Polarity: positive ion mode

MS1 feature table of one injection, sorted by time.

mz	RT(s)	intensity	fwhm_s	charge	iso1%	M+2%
331.210	1065	1.5e1	5	-	-	-
643.587	1066	5.2e1	6	-	-	-
539.532	1066	4.8e1	4	-	-	-
684.628	1066	4.5e1	5	-	-	-
548.516	1066	4.2e1	3	-	-	-
547.496	1066	4.2e1	4	-	-	-
639.570	1066	2.8e1	5	-	-	-
518.466	1066	2.6e1	6	-	-	-
751.518	1066	2.5e1	4	-	-	-
570.480	1066	2.2e1	3	-	-	-
171.151	1066	1.1e1	4	-	-	-
672.637	1067	5.2e1	3	-	-	-
692.697	1067	5.0e1	2	-	-	-
526.531	1067	4.7e1	7	-	-	-
628.572	1067	4.7e1	5	-	-	-
641.574	1067	4.1e1	7	-	-	-
549.515	1067	3.8e1	3	-	-	-
600.545	1067	3.6e1	3	-	-	-
685.438	1067	2.6e1	5	-	-	-
534.495	1068	4.3e1	6	-	-	-
145.989	1068	3.6e1	4	-	-	-
103.508	1069	3.8e1	2	-	-	-
201.981	1070	4.5e1	3	-	-	-
246.877	1070	3.9e1	4	-	-	-
285.904	1070	3.3e1	2	-	-	-
283.913	1070	4.0e1	5	-	-	-
147.969	1070	3.4e1	5	-	-	-
520.718	1070	3.3e1	4	-	-	-
594.650	1070	3.0e1	3	-	-	-
229.867	1070	2.0e1	4	-	-	-
140.960	1071	4.3e1	3	-	-	-
358.809	1071	4.3e1	5	-	-	-
153.989	1071	2.6e1	3	-	-	-
549.664	1071	1.0e1	4	-	-	-
126.969	1072	3.1e1	4	-	-	-
356.830	1072	1.7e1	4	-	-	-
354.833	1072	2.9e1	5	-	-	-
166.991	1072	2.0e1	4	-	-	-
144.988	1073	2.9e1	3	-	-	-
454.768	1073	1.9e1	5	-	-	-
139.472	1073	1.8e1	5	-	-	-
211.898	1073	1.3e1	5	-	-	-
353.839	1073	4.8e1	4	-	-	-
133.933	1073	4.3e1	3	-	-	-
360.814	1073	1.9e1	4	-	-	-
212.886	1073	1.9e1	4	-	-	-
251.914	1073	9.0e0	4	-	-	-
293.863	1074	3.0e1	4	-	-	-
410.775	1074	1.8e1	5	-	-	-
434.719	1075	2.0e1	5	-	-	-
127.969	1075	2.0e1	11	-	-	-
375.791	1075	1.3e1	3	-	-	-
117.940	1075	3.9e1	2	-	-	-
126.967	1075	3.3e1	3	-	-	-
404.801	1075	1.4e1	8	-	-	-
145.933	1076	5.2e1	9	-	-	-
102.016	1076	1.5e1	9	-	-	-
300.905	1076	2.5e1	12	-	-	-
163.992	1076	2.0e1	5	-	-	-
294.866	1076	2.0e1	4	-	-	-
398.762	1076	1.3e1	7	-	-	-
110.521	1077	3.9e1	11	-	-	-
100.015	1077	9.6e0	3	-	-	-
494.823	1077	3.2e1	8	-	-	-
125.471	1077	1.1e1	10	-	-	-
103.962	1077	1.0e1	5	-	-	-
144.986	1078	2.5e1	10	-	-	-
151.955	1078	1.2e1	5	-	-	-
260.878	1078	4.3e1	4	-	-	-
199.988	1078	2.6e1	4	-	-	-
208.421	1078	1.2e1	4	-	-	-
259.888	1079	4.5e1	9	-	-	-
299.909	1079	4.2e1	4	-	-	-
109.021	1079	1.8e1	15	-	-	-
466.817	1079	1.2e1	4	-	-	-
236.944	1079	1.1e1	3	-	-	-
105.964	1079	1.0e1	10	-	-	-
143.045	1079	9.1e0	5	-	-	-
463.720	1079	9.1e0	4	-	-	-
143.967	1079	3.3e1	11	-	-	-
176.976	1079	1.9e1	8	-	-	-
100.011	1079	9.0e0	4	-	-	-
304.896	1080	4.1e1	7	-	-	-
126.971	1080	2.4e1	4	-	-	-
155.993	1080	2.2e1	8	-	-	-
420.782	1080	1.6e1	2	-	-	-
493.724	1080	1.0e1	4	-	-	-
145.986	1080	9.1e0	6	-	-	-
156.969	1080	5.1e1	4	-	-	-
148.471	1080	1.5e1	7	-	-	-
492.821	1080	9.4e0	6	-	-	-
145.937	1081	3.7e1	6	-	-	-
375.800	1081	1.2e1	4	-	-	-
100.507	1081	2.1e1	4	-	-	-
158.012	1081	1.9e1	5	-	-	-
127.458	1081	1.8e1	6	-	-	-
247.871	1081	1.8e1	6	-	-	-
481.721	1081	1.4e1	5	-	-	-
206.936	1081	1.1e1	5	-	-	-
525.729	1082	1.7e1	6	-	-	-
295.888	1082	1.3e1	4	-	-	-
153.001	1082	1.4e1	3	-	-	-
200.425	1082	1.1e1	2	-	-	-
434.735	1082	1.0e1	2	-	-	-
512.822	1083	3.3e1	10	-	-	-
140.964	1083	2.4e1	6	-	-	-
597.637	1083	1.8e1	5	-	-	-
242.891	1083	1.8e1	5	-	-	-
127.965	1083	1.3e1	6	-	-	-
238.377	1083	1.6e1	8	-	-	-
409.786	1083	1.6e1	5	-	-	-
122.969	1083	9.1e0	3	-	-	-
304.892	1084	3.0e1	11	-	-	-
260.873	1084	2.5e1	3	-	-	-
238.371	1084	1.5e1	5	-	-	-
185.925	1084	1.4e1	5	-	-	-
129.955	1084	1.4e1	4	-	-	-
111.522	1084	1.1e1	5	-	-	-
145.934	1084	3.8e1	3	-	-	-
480.723	1084	3.2e1	11	-	-	-
186.425	1085	9.1e0	9	-	-	-
303.886	1085	4.2e1	5	-	-	-
185.920	1085	2.0e1	9	-	-	-
305.899	1085	1.8e1	7	-	-	-
112.961	1086	4.5e1	9	-	-	-
183.994	1086	1.3e1	4	-	-	-
276.903	1086	2.9e1	9	-	-	-
288.897	1086	2.2e1	5	-	-	-
127.462	1086	1.1e1	4	-	-	-
126.965	1087	2.1e1	9	-	-	-
140.999	1087	1.3e1	7	-	-	-
263.869	1087	3.7e1	8	-	-	-
247.869	1088	2.4e1	10	-	-	-
259.888	1088	4.2e1	5	-	-	-
244.873	1088	2.9e1	3	-	-	-
509.727	1088	2.4e1	9	-	-	-
124.962	1088	1.2e1	9	-	-	-
183.986	1089	1.6e1	3	-	-	-
318.797	1090	3.2e1	8	-	-	-
259.893	1090	3.7e1	4	-	-	-
131.975	1090	1.7e1	14	-	-	-
241.887	1091	2.2e1	4	-	-	-
100.512	1091	1.4e1	4	-	-	-
193.923	1091	1.4e1	6	-	-	-
361.801	1091	1.1e1	6	-	-	-
303.887	1092	2.9e1	3	-	-	-
244.876	1092	2.3e1	5	1	26	-
145.936	1093	5.1e1	12	-	-	-
408.795	1093	4.5e1	6	-	-	-
187.966	1094	1.0e1	5	-	-	-
110.523	1094	9.1e0	6	-	-	-
480.726	1094	1.8e1	6	-	-	-
235.876	1094	9.1e0	4	-	-	-
158.007	1095	1.4e1	10	-	-	-
140.998	1095	1.4e1	9	-	-	-
160.970	1095	9.8e0	3	-	-	-
512.820	1095	9.1e0	4	-	-	-
276.895	1095	1.9e1	5	-	-	-
143.964	1096	4.4e1	27	-	-	-
304.899	1096	2.6e1	5	-	-	-
275.890	1096	1.8e1	8	-	-	-
193.928	1096	1.6e1	11	-	-	-
141.004	1096	1.5e1	11	-	-	-
291.871	1096	1.3e1	3	-	-	-
248.869	1096	1.2e1	6	-	-	-
137.967	1097	1.0e1	3	-	-	-
129.961	1097	9.9e0	12	-	-	-
100.507	1098	1.5e1	6	-	-	-
111.971	1098	4.5e1	8	-	-	-
363.797	1098	3.0e1	5	-	-	-
111.023	1098	2.5e1	7	-	-	-
124.960	1099	1.0e1	5	-	-	-
235.873	1099	1.0e1	8	-	-	-
107.957	1100	1.3e1	6	-	-	-
125.966	1100	9.3e0	6	-	-	-
135.954	1100	1.3e1	4	-	-	-
408.793	1102	2.5e1	7	-	-	-
304.897	1103	1.3e1	5	-	-	-
172.001	1103	9.1e0	7	-	-	-
303.885	1103	1.2e1	4	-	-	-
338.851	1104	1.0e1	3	-	-	-
101.969	1104	9.1e0	8	-	-	-
142.967	1105	5.3e1	13	-	-	-
182.981	1105	4.2e1	5	-	-	-
140.962	1107	1.0e1	4	-	-	-
141.005	1107	9.6e0	6	-	-	-
111.976	1109	2.7e1	5	-	-	-
112.963	1110	1.2e1	3	-	-	-
262.870	1110	1.0e1	5	-	-	-
235.876	1111	1.4e1	12	-	-	-
114.969	1111	2.3e1	11	-	-	-
135.954	1111	1.5e1	4	-	-	-
107.954	1111	1.5e1	6	-	-	-
408.790	1112	2.4e1	11	-	-	-
140.958	1112	1.2e1	3	-	-	-
154.967	1112	1.2e1	6	-	-	-
241.887	1113	1.5e1	5	-	-	-
159.971	1113	3.6e1	9	-	-	-
139.969	1114	3.6e1	4	-	-	-
145.938	1114	4.5e1	7	-	-	-
115.975	1115	1.3e1	5	-	-	-
258.889	1116	4.7e1	8	-	-	-
363.794	1117	1.4e1	4	-	-	-
100.934	1118	2.4e1	12	-	-	-
112.959	1118	9.7e0	5	-	-	-
145.933	1119	4.8e1	20	-	-	-
142.965	1119	3.5e1	17	-	-	-
263.872	1120	2.7e1	5	-	-	-
186.961	1120	3.0e1	5	-	-	-
135.949	1120	2.3e1	14	-	-	-
246.865	1121	2.7e1	9	-	-	-
143.963	1122	4.4e1	30	-	-	-
158.004	1122	9.1e0	4	-	-	-
111.972	1122	1.3e1	3	-	-	-
182.981	1123	2.1e1	4	-	-	-
235.875	1124	1.1e1	6	-	-	-
146.941	1124	2.7e1	6	-	-	-
453.788	1125	1.2e1	5	-	-	-
193.928	1125	1.0e1	3	-	-	-
130.969	1126	4.0e1	7	-	-	-
100.935	1127	2.3e1	11	-	-	-
408.788	1127	1.5e1	5	-	-	-
276.904	1127	9.1e0	4	-	-	-
186.958	1128	3.8e1	6	-	-	-
107.953	1128	2.0e1	17	-	-	-
195.922	1128	9.1e0	6	-	-	-
258.892	1130	2.9e1	5	-	-	-
114.968	1130	1.4e1	3	-	-	-
111.968	1131	1.0e1	4	-	-	-
146.943	1131	2.8e1	3	-	-	-
262.865	1133	1.3e1	6	-	-	-
186.960	1133	2.8e1	5	-	-	-
145.934	1134	4.0e1	8	-	-	-
258.893	1134	2.6e1	7	-	-	-
163.942	1136	1.6e1	12	-	-	-
186.959	1137	3.4e1	4	-	-	-
142.965	1138	2.2e1	11	-	-	-
146.940	1139	3.3e1	18	-	-	-
117.938	1140	4.9e1	51	-	-	-
263.873	1140	1.8e1	4	-	-	-
408.793	1140	1.4e1	3	-	-	-
186.964	1140	2.4e1	7	-	-	-
139.030	1140	9.5e0	8	-	-	-
246.865	1141	1.7e1	7	-	-	-
107.953	1142	2.3e1	12	-	-	-
142.968	1143	1.8e1	4	-	-	-
139.968	1144	2.0e1	13	-	-	-
114.965	1144	1.5e1	8	-	-	-
163.945	1145	1.8e1	7	-	-	-
100.933	1146	1.4e1	12	-	-	-
112.960	1146	1.1e1	5	-	-	-
159.966	1146	1.4e1	3	-	-	-
186.962	1147	2.8e1	13	-	-	-
182.965	1147	1.0e1	7	-	-	-
145.937	1147	4.7e1	9	-	-	-
142.964	1148	2.3e1	7	-	-	-
263.869	1149	1.1e1	5	-	-	-
111.030	1149	1.0e1	17	-	-	-
163.948	1150	1.9e1	3	-	-	-
235.871	1150	8.8e0	7	-	-	-
100.937	1152	1.8e1	5	-	-	-
146.943	1153	2.6e1	9	-	-	-
143.964	1155	2.8e1	20	-	-	-
107.954	1156	2.3e1	12	-	-	-
159.974	1156	1.6e1	5	-	-	-
195.912	1156	1.1e1	4	-	-	-
111.033	1156	1.1e1	6	-	-	-
106.996	1156	1.1e1	6	-	-	-
186.958	1157	2.2e1	5	-	-	-
128.955	1157	4.2e1	19	-	-	-
149.957	1157	1.1e1	6	-	-	-
163.946	1159	1.8e1	10	-	-	-
139.965	1159	1.4e1	4	-	-	-
142.967	1160	1.7e1	3	-	-	-
117.935	1161	4.1e1	4	-	-	-
100.936	1161	1.8e1	5	-	-	-
111.031	1163	9.1e0	4	-	-	-
143.961	1164	2.9e1	4	-	-	-
262.864	1164	1.4e1	4	-	-	-
130.969	1165	3.7e1	4	-	-	-
